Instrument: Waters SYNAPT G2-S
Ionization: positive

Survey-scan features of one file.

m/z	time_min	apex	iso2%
675.262	0.72	1.3e4	-
144.959	0.72	4.3e3	-
219.018	0.72	3.0e3	-
723.053	0.72	2.7e3	-
341.306	0.74	1.0e5	-
356.042	0.74	5.5e3	-
354.025	0.74	4.1e3	-
506.096	0.74	2.6e3	-
381.298	0.76	8.0e4	-
327.227	0.76	5.9e3	-
443.207	0.76	4.1e3	-
531.237	0.76	3.2e3	-
277.001	0.76	2.8e3	-
146.997	0.78	3.1e3	-
245.983	0.79	3.1e3	-
274.162	0.83	9.2e3	-
385.066	0.83	5.8e3	-
367.283	0.85	3.1e3	-
573.436	0.85	2.7e3	-
281.101	0.86	3.6e3	-
599.090	0.86	2.9e3	-
274.663	0.88	3.0e3	-
443.269	0.90	4.2e3	-
708.450	0.90	2.8e3	-
614.062	0.90	2.6e3	-
721.478	0.91	3.9e3	-
339.061	0.93	3.3e3	-
665.252	0.95	3.4e3	-
847.541	1.00	3.6e3	-
455.338	1.00	3.1e3	-
449.792	1.02	2.9e3	-
553.384	1.03	6.5e3	-
793.564	1.03	3.5e3	-
400.254	1.03	2.5e3	-
551.410	1.05	3.1e3	-
222.991	1.07	3.1e3	-
459.268	1.09	4.0e3	-
443.267	1.10	3.4e3	-
174.992	1.10	2.8e3	-
252.986	1.14	3.2e3	-
708.449	1.14	3.0e3	-
551.406	1.16	3.3e3	-
401.218	1.16	3.0e3	-
429.186	1.17	3.6e3	-
510.327	1.17	3.0e3	-
599.091	1.17	2.9e3	-
1083.776	1.17	2.9e3	-
747.490	1.19	3.2e3	-
299.274	1.19	2.6e3	-
450.375	1.21	3.1e3	-
846.650	1.21	2.5e3	-
471.135	1.21	2.5e3	-
158.097	1.21	2.5e3	-
679.457	1.22	4.1e3	-
422.235	1.22	3.1e3	-
415.212	1.24	3.0e3	-
651.434	1.24	3.0e3	-
761.467	1.24	2.7e3	-
421.267	1.24	2.5e3	-
157.008	1.26	3.0e3	-
353.225	1.26	2.9e3	-
327.229	1.29	5.4e3	-
429.092	1.29	3.7e3	-
359.204	1.29	3.0e3	-
751.572	1.29	2.6e3	-
487.197	1.31	4.1e3	-
1141.817	1.31	2.9e3	-
621.422	1.33	4.1e3	-
637.408	1.36	6.0e3	-
553.369	1.36	4.3e3	-
425.265	1.36	3.3e3	-
737.503	1.36	3.2e3	-
425.376	1.36	2.9e3	-
516.425	1.36	2.7e3	-
236.017	1.36	2.7e3	-
327.218	1.38	3.9e3	-
341.240	1.38	3.2e3	-
523.388	1.38	2.5e3	-
539.350	1.41	5.7e3	-
1078.816	1.41	2.5e3	-
415.253	1.45	3.7e3	-
269.137	1.45	3.1e3	-
517.371	1.45	2.9e3	-
751.485	1.45	2.6e3	-
606.969	1.45	2.5e3	-
483.191	1.48	4.2e3	-
327.200	1.48	3.1e3	-
637.417	1.50	3.5e3	-
675.515	1.50	3.2e3	-
691.426	1.50	2.8e3	-
312.298	1.50	2.5e3	-
328.322	1.52	2.4e3	-
667.416	1.53	2.6e3	-
525.289	1.53	2.4e3	-
519.182	1.55	3.0e3	-
1078.818	1.55	2.5e3	-
415.166	1.57	4.2e3	-
563.306	1.60	2.9e3	-
560.280	1.60	2.6e3	-
793.565	1.60	2.5e3	-
553.377	1.62	7.9e3	-
723.053	1.62	2.9e3	-
1083.774	1.62	2.6e3	-
481.326	1.64	3.5e3	-
483.345	1.64	2.7e3	-
299.162	1.64	2.7e3	-
337.246	1.65	4.6e3	-
747.489	1.67	3.1e3	-
613.559	1.67	2.7e3	-
708.450	1.69	2.9e3	-
421.267	1.71	2.4e3	-
556.443	1.72	2.9e3	-
515.199	1.76	2.5e3	-
330.179	1.76	2.5e3	-
459.274	1.78	7.0e3	-
805.495	1.78	2.8e3	-
675.514	1.79	3.3e3	-
579.289	1.79	2.6e3	-
637.396	1.81	4.3e3	-
250.119	1.81	2.7e3	-
531.258	1.81	2.6e3	-
732.547	1.81	2.5e3	-
450.267	1.84	2.5e3	-
599.287	1.86	3.5e3	-
450.375	1.86	2.9e3	-
351.224	1.88	2.9e3	-
